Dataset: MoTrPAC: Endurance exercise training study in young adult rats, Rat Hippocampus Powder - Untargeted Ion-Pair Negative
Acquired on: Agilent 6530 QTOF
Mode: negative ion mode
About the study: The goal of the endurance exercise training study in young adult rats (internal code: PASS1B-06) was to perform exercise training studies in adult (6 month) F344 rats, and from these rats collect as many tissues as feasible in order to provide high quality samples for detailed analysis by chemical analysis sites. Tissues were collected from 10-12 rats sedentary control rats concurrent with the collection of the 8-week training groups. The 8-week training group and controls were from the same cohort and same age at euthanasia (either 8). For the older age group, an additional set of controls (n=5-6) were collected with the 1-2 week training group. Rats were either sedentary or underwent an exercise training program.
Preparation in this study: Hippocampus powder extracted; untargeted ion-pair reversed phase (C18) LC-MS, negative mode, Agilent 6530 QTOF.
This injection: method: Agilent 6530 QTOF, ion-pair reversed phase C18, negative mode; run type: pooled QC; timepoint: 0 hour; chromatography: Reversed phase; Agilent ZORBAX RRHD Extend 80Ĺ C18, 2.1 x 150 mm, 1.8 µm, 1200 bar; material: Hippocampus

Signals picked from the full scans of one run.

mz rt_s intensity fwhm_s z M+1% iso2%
548.922 67 1.5e4 8 - - -
1122.963 67 1.3e4 11 1 40 -
744.883 67 1.1e4 7 - - -
944.977 67 1.1e4 9 - - -
1022.853 67 1.0e4 7 1 33 78
585.002 67 9.2e3 11 - - -
912.896 67 8.4e3 8 - - -
1076.910 67 8.3e3 7 1 26 -
814.915 67 8.3e3 8 - - -
584.008 67 8.1e3 9 - - -
1106.917 67 8.0e3 8 - - -
943.982 67 6.9e3 9 - - -
880.949 67 6.7e3 11 - - -
338.984 67 6.7e3 8 - - -
1130.892 67 6.4e3 7 - - -
1080.908 67 5.9e3 6 - - -
1024.910 67 5.8e3 7 - - -
550.921 67 5.7e3 8 - - -
700.960 67 5.7e3 8 - - -
452.939 67 5.7e3 8 - - -
1113.913 67 5.6e3 7 1 103 -
746.882 67 5.3e3 7 - - -
254.978 67 5.2e3 9 - - -
1031.909 67 5.1e3 6 1 93 -
732.913 67 5.0e3 6 - - -
1016.932 67 4.8e3 7 - - -
1081.897 67 4.7e3 7 1 104 -
1146.928 67 4.6e3 11 2 77 -
634.928 67 4.5e3 8 - - -
1066.915 67 4.5e3 8 - - -
1098.932 67 4.4e3 8 - - -
59.017 68 1.4e4 9 - - -
896.926 68 9.8e3 7 1 21 -
798.944 68 8.5e3 9 - - -
1092.893 68 8.3e3 6 - - -
1162.914 68 6.4e3 7 1 97 81
1064.927 68 5.7e3 7 - - -
830.894 68 5.5e3 7 - - -
1015.942 68 5.2e3 6 - - -
1115.935 68 4.6e3 10 - - -
1164.429 68 4.6e3 5 2 113 -
1172.409 68 4.5e3 6 - - -
102.058 72 7.3e3 3 - - -
145.062 74 4.3e4 3 - - -
402.165 74 2.4e4 4 1 16 -
214.049 74 1.4e4 3 - - -
659.267 74 7.6e3 3 - - -
471.152 74 6.3e3 4 - - -
278.982 74 4.8e3 4 - - -
381.111 75 6.2e4 5 1 13 8
721.179 75 1.0e4 4 - - -
410.127 75 6.2e3 4 - - -
499.052 76 4.3e4 4 - - -
631.139 76 4.0e4 4 - - -
756.154 76 3.7e4 4 - - -
874.095 76 3.6e4 4 - - -
749.081 76 3.5e4 4 - - -
881.168 76 3.5e4 4 - - -
1006.183 76 3.0e4 4 - - -
624.066 76 2.5e4 4 - - -
506.124 76 1.7e4 5 - - -
839.122 76 1.6e4 4 - - -
1138.267 76 1.4e4 4 - - -
589.093 76 1.1e4 4 1 20 -
971.210 76 1.1e4 4 - - -
883.165 76 1.0e4 4 - - -
79.958 76 1.0e4 8 - - -
751.079 76 1.0e4 4 - - -
846.195 76 9.9e3 4 - - -
758.152 76 9.6e3 4 - - -
1096.224 76 9.0e3 3 - - -
501.049 76 8.3e3 4 - - -
714.108 76 7.9e3 4 - - -
249.022 77 7.9e4 6 1 7 10
630.121 77 4.0e4 4 - - -
755.136 77 2.9e4 4 - - -
886.205 77 2.8e4 3 - - -
887.220 77 2.6e4 4 - - -
762.207 77 2.1e4 3 - - -
1019.303 77 9.2e3 6 - - -
720.163 77 8.2e3 3 - - -
374.037 77 5.1e3 4 - - -
636.176 78 4.1e4 4 - - -
505.107 78 3.4e4 4 - - -
892.259 78 2.3e4 4 - - -
637.191 78 2.2e4 4 - - -
761.190 78 1.6e4 4 - - -
893.273 78 1.4e4 4 - - -
768.260 78 1.3e4 4 - - -
380.091 78 1.2e4 5 - - -
643.248 78 1.2e4 6 1 31 9
1154.398 78 9.4e3 3 1 52 42
1148.343 78 7.3e3 6 - - -
1024.343 78 7.0e3 3 - - -
1023.329 78 6.5e3 3 - - -
595.147 78 5.0e3 4 - - -
339.063 78 5.0e3 7 - - -
124.008 79 8.3e4 9 - - -
511.161 79 2.9e4 5 1 21 11
773.300 79 2.5e4 5 1 32 14
905.385 79 1.8e4 5 1 44 -
898.315 79 1.7e4 4 1 47 23
904.370 79 1.7e4 5 - - -
1160.453 79 1.5e4 4 1 47 27
1166.508 79 1.4e4 4 1 65 27
767.246 79 1.2e4 4 - - -
642.231 79 9.0e3 5 - - -
1035.438 79 8.0e3 4 1 48 29
286.061 79 6.4e3 6 - - -
292.080 79 5.1e3 5 - - -
779.355 80 1.4e5 5 1 31 11
1172.563 80 6.4e4 4 1 47 22
648.286 80 3.5e4 5 1 35 11
386.146 80 2.6e4 6 - - -
1178.617 80 2.6e4 5 1 42 16
517.216 80 2.3e4 5 - - -
654.340 80 2.2e4 5 1 28 -
785.409 80 2.1e4 5 1 33 8
392.201 80 1.8e4 5 1 25 -
130.062 80 1.5e4 5 - - -
910.424 80 1.3e4 4 1 59 22
255.077 80 1.3e4 5 - - -
387.164 80 1.1e4 6 - - -
523.271 80 1.1e4 5 1 22 -
261.132 80 9.2e3 5 1 12 -
88.041 80 8.9e3 5 - - -
916.478 80 8.2e3 5 - - -
1047.548 80 5.5e3 5 1 40 -
518.226 80 5.5e3 6 - - -
1041.494 80 5.2e3 4 1 60 -
980.017 82 1.2e5 5 1 22 4
1033.988 82 1.1e4 4 - - -
955.971 82 1.0e4 5 - - -
1040.038 82 1.0e4 3 - - -
982.993 82 8.5e3 4 - - -
851.400 82 7.9e3 4 1 47 -
595.317 82 6.0e3 4 - - -
1045.010 83 3.3e4 4 1 23 -
575.268 83 4.8e3 3 - - -
1051.946 83 4.5e3 7 1 46 -
837.406 83 4.5e3 4 - - -
265.026 84 5.7e3 4 - - -
313.129 84 4.8e3 4 - - -
847.355 84 4.6e3 3 - - -
307.074 84 4.4e3 4 - - -
585.217 85 7.9e3 4 - - -
726.235 85 5.6e3 5 - - -
637.212 85 4.5e3 4 - - -
736.186 86 9.9e3 5 1 21 -
140.012 86 8.2e3 19 - - -
323.078 86 7.7e3 12 1 11 -
595.166 86 7.5e3 4 1 19 -
877.204 87 5.8e3 6 1 23 -
281.031 88 1.6e4 16 1 10 -
464.097 88 1.2e4 15 - - -
929.200 90 5.6e3 10 1 27 13
788.182 91 6.6e3 10 1 26 -
605.116 92 1.5e4 13 1 18 -
768.117 92 5.8e3 13 - - -
909.136 92 5.2e3 13 1 26 14
1070.219 92 4.6e3 10 1 34 14
887.154 93 9.3e3 10 1 23 11
845.107 94 7.1e3 13 1 23 -
1028.172 94 6.7e3 11 - - -
1050.153 94 4.9e3 12 1 28 15
1149.126 94 4.3e3 11 1 33 23
444.032 94 6.2e3 17 1 11 -
704.088 94 4.9e3 14 1 28 12
1191.172 95 4.7e3 12 - - -
116.929 105 1.2e4 18 1 14 5
135.032 120 6.4e3 14 - - -
180.067 128 5.5e3 6 - - -
151.026 134 1.3e4 16 1 11 -
380.177 141 1.5e4 9 1 15 -
442.263 141 8.1e3 7 - - -
595.339 141 5.2e3 6 - - -
448.282 141 4.5e3 6 - - -
374.157 142 1.9e4 9 1 19 -
396.139 142 6.6e3 11 1 19 -
436.243 142 6.1e3 8 1 15 -
289.184 142 5.6e3 9 - - -
567.191 142 4.3e3 9 1 37 51
243.062 143 2.6e4 11 1 13 -
402.159 143 6.2e3 11 1 20 -
555.235 143 4.6e3 10 1 21 -
487.132 145 1.8e4 11 1 27 11
557.136 212 4.9e3 5 1 34 -
535.154 213 2.2e4 5 1 24 7
267.073 213 1.3e4 6 1 12 -
366.999 217 9.4e3 11 1 28 12
331.046 220 5.7e3 21 - - -
414.127 221 8.5e3 15 1 26 -
132.924 223 7.9e3 19 - - -
201.981 223 5.9e3 16 - - -
99.926 223 5.4e3 22 - - -
146.046 224 6.9e4 12 1 7 2
102.056 225 1.0e4 11 - - -
128.036 225 5.1e3 10 - - -
183.971 228 2.2e4 21 1 18 -
245.972 229 1.9e4 22 - - -
115.921 229 7.2e3 20 - - -
215.961 230 1.1e4 20 - - -
132.031 255 5.1e3 13 - - -
115.921 256 1.8e4 9 - - -
132.924 256 1.0e4 9 - - -
231.956 256 9.7e3 10 1 18 -
143.976 257 7.7e3 8 1 15 -
99.926 257 7.4e3 10 - - -
116.929 277 5.2e3 32 - - -
428.027 297 5.0e3 10 1 13 -
547.121 298 1.3e4 14 1 27 -
487.100 298 1.1e4 14 1 25 -
605.036 298 5.9e3 13 1 36 -
445.053 317 1.3e4 12 - - -
980.017 322 2.7e5 4 1 23 4
1056.032 322 4.6e4 4 1 29 6
1037.931 322 2.2e4 4 1 32 10
1051.946 322 1.5e4 4 1 34 9
1079.940 322 1.2e4 4 1 36 9
955.972 322 9.9e3 3 - - -
1023.978 322 9.1e3 4 1 24 -
982.993 322 6.7e3 7 1 30 -
966.001 322 5.7e3 4 1 24 -
547.084 329 4.3e4 5 1 20 7
273.039 329 3.6e4 6 1 12 -
843.111 329 1.2e4 5 1 26 -
569.066 329 7.9e3 5 - - -
599.995 329 5.2e3 6 - - -
372.963 330 4.6e3 7 1 20 -
511.028 337 6.2e3 10 - - -
440.106 339 3.6e4 8 1 21 5
533.186 339 1.7e4 7 1 29 7
586.098 339 1.0e4 7 1 58 13
135.031 339 5.2e3 7 - - -
134.048 340 9.0e3 8 - - -
173.010 340 5.8e3 8 1 19 -
1087.325 340 5.7e3 6 1 57 30
266.089 340 4.4e3 8 1 23 -
147.030 347 8.5e3 7 - - -
500.126 348 2.6e4 5 1 23 6
191.020 348 1.9e4 8 1 8 -
518.137 348 1.2e4 4 1 23 6
209.030 348 1.0e4 7 1 12 -
617.205 348 9.7e3 4 - - -
308.099 349 2.1e4 5 1 12 -
554.149 349 1.2e4 4 1 17 -
245.043 349 1.1e4 4 - - -
129.020 349 5.5e3 7 1 8 -
87.010 349 5.4e3 6 - - -
607.131 350 1.3e4 4 - - -
625.140 350 7.7e3 4 1 25 -
551.139 350 5.2e3 3 - - -
298.024 351 2.5e4 4 1 14 -
296.009 351 1.0e4 4 - - -
242.034 351 9.3e3 5 - - -
406.076 351 6.5e3 4 1 19 -
639.766 351 5.7e3 4 - - -
396.001 351 5.2e3 3 - - -
582.069 352 4.5e3 6 1 17 -
194.947 354 5.2e4 7 - - -
96.970 354 2.8e4 7 - - -
292.924 354 2.6e4 8 - - -
176.936 354 2.0e4 7 - - -
390.900 354 1.7e4 8 - - -
78.960 354 1.2e4 6 - - -
488.877 354 9.5e3 7 - - -
586.854 354 5.2e3 6 - - -
412.883 355 4.5e3 11 - - -
624.801 356 4.5e3 15 - - -
722.988 357 5.6e3 6 1 20 -
526.825 359 4.5e3 17 - - -
744.760 360 5.5e3 14 - - -
136.892 367 1.2e4 17 - - -
134.895 368 3.1e4 17 - - -
957.970 369 4.9e3 28 - - -
955.972 373 1.4e4 28 - - -
801.063 379 5.3e3 7 1 23 -
519.052 380 1.6e4 7 1 15 -
639.011 380 5.0e3 9 1 19 -
1010.027 388 1.1e4 17 1 30 -
89.025 397 5.3e3 10 - - -
343.021 404 2.8e4 6 1 7 3
537.017 404 2.2e4 6 1 12 5
171.007 404 1.3e4 9 - - -
709.029 404 9.7e3 6 1 18 10
365.003 404 8.4e3 8 - - -
731.012 404 8.2e3 6 1 16 8
903.025 404 7.3e3 6 1 20 -
515.034 404 5.4e3 5 - - -
828.989 404 4.7e3 6 1 19 -
925.008 404 4.6e3 6 - - -
558.999 405 5.0e3 8 - - -
654.116 407 5.2e3 6 1 25 -
482.103 408 1.0e4 9 1 27 16
270.932 408 6.7e3 16 - - -
478.090 412 6.3e3 5 1 27 -
306.077 413 8.3e3 7 1 19 -
166.018 413 7.9e3 7 - - -
596.903 418 5.4e3 7 - - -
1031.987 418 4.7e3 12 1 30 -
356.953 418 4.6e3 8 - - -
484.911 419 4.9e3 8 - - -
490.927 419 4.5e3 10 - - -
110.986 422 4.4e3 16 - - -
796.076 430 1.8e4 9 1 27 9
774.094 431 9.3e4 7 1 29 8
834.115 431 7.0e3 8 1 35 11
662.102 432 3.0e5 9 1 24 6
540.054 432 1.7e5 9 1 19 4
993.657 432 4.0e4 7 2 84 -
760.077 432 3.3e4 9 1 29 -
762.029 432 8.4e3 9 1 48 15
1004.647 432 8.0e3 9 2 90 -
744.104 434 2.0e4 10 1 28 9
562.036 434 6.8e3 10 - - -
196.029 434 5.2e3 7 - - -
644.039 434 4.7e3 10 - - -
684.083 435 1.7e4 10 - - -
747.080 436 5.3e3 9 1 22 -
725.097 437 9.7e3 11 1 27 10
985.153 438 3.4e4 7 1 40 11
922.131 438 1.9e4 7 1 34 14
1007.135 439 1.3e4 8 1 40 15
645.096 439 4.6e3 8 1 31 -
582.075 440 7.8e3 7 1 19 9
944.113 440 7.2e3 7 1 43 13
519.053 440 4.6e3 6 - - -
146.966 444 6.9e3 12 - - -
601.106 450 5.2e3 7 - - -
550.110 452 4.5e3 6 1 25 -
325.014 462 8.4e3 8 1 10 -
607.027 463 4.5e3 7 1 18 -
519.052 464 8.7e3 6 1 22 7
259.023 464 6.0e3 7 - - -
585.044 464 5.1e3 7 1 23 -
583.058 472 1.7e4 8 1 19 -
929.075 472 5.3e3 7 1 27 20
345.011 472 4.8e3 7 - - -
951.058 472 4.5e3 7 1 37 -
647.065 473 1.5e5 6 1 22 6
669.047 473 2.3e4 6 1 21 -
993.082 473 1.8e4 6 1 33 18
971.099 473 1.7e4 6 1 38 -
1015.064 473 1.2e4 6 1 34 15
449.058 473 6.0e3 5 1 21 -
408.007 473 6.0e3 7 - - -
422.954 473 5.4e3 6 - - -
323.029 474 1.3e4 6 1 16 -
754.024 474 6.0e3 8 1 32 -
1034.061 479 5.2e3 7 1 45 25
708.018 479 4.4e3 5 - - -
671.028 480 3.5e4 5 1 27 7
686.038 480 3.4e4 5 1 22 -
1080.050 480 1.5e4 5 - - -
1102.031 480 7.7e3 5 1 39 -
1049.068 480 5.3e3 5 1 36 17
622.036 480 4.5e3 5 - - -
695.038 481 4.6e4 5 1 25 -
1058.069 481 2.3e4 5 1 44 -
979.947 481 2.3e4 5 1 25 -
347.016 481 1.5e4 5 - - -
1117.039 481 1.5e4 5 - - -
832.009 481 6.7e3 6 - - -
748.038 481 5.2e3 5 - - -
607.026 481 4.9e3 5 - - -
832.068 486 7.6e3 5 - - -
817.058 486 4.4e3 5 1 23 -
146.966 489 1.0e4 18 - - -
554.204 494 6.3e3 7 1 26 12
800.078 509 7.5e3 5 - - -
1169.122 509 4.5e3 4 - - -
1063.166 510 5.4e4 11 1 30 -
1078.139 510 8.5e3 13 - - -
737.083 510 7.0e3 15 - - -
1073.655 510 4.8e3 11 - - -
791.087 510 4.4e3 12 - - -
1077.182 511 5.0e3 11 - - -
693.120 512 1.7e6 8 1 26 6
1040.184 512 7.4e5 8 1 42 13
708.138 512 4.1e4 9 1 18 -
1055.201 512 2.8e4 7 1 34 11
565.167 512 2.7e4 8 1 27 6
445.981 512 1.9e4 8 1 27 9
707.137 512 7.1e3 9 - - -
59.959 512 7.0e3 6 - - -
587.149 512 4.6e3 8 1 27 -
1054.200 512 4.4e3 8 - - -
346.056 513 1.4e5 10 1 13 3
409.052 514 6.4e3 10 1 17 -
1062.164 515 1.3e5 11 - - -
715.101 515 7.7e4 12 1 28 6
428.059 515 1.6e4 14 - - -
558.065 515 8.9e3 10 1 26 -
1062.666 515 8.3e3 10 - - -
1073.155 515 6.0e3 10 1 44 -
1084.146 516 3.4e4 14 1 44 12
431.034 516 1.3e4 16 - - -
546.065 518 1.4e4 6 1 17 -
800.078 518 8.1e3 10 1 35 12
510.062 518 5.2e3 15 1 25 -
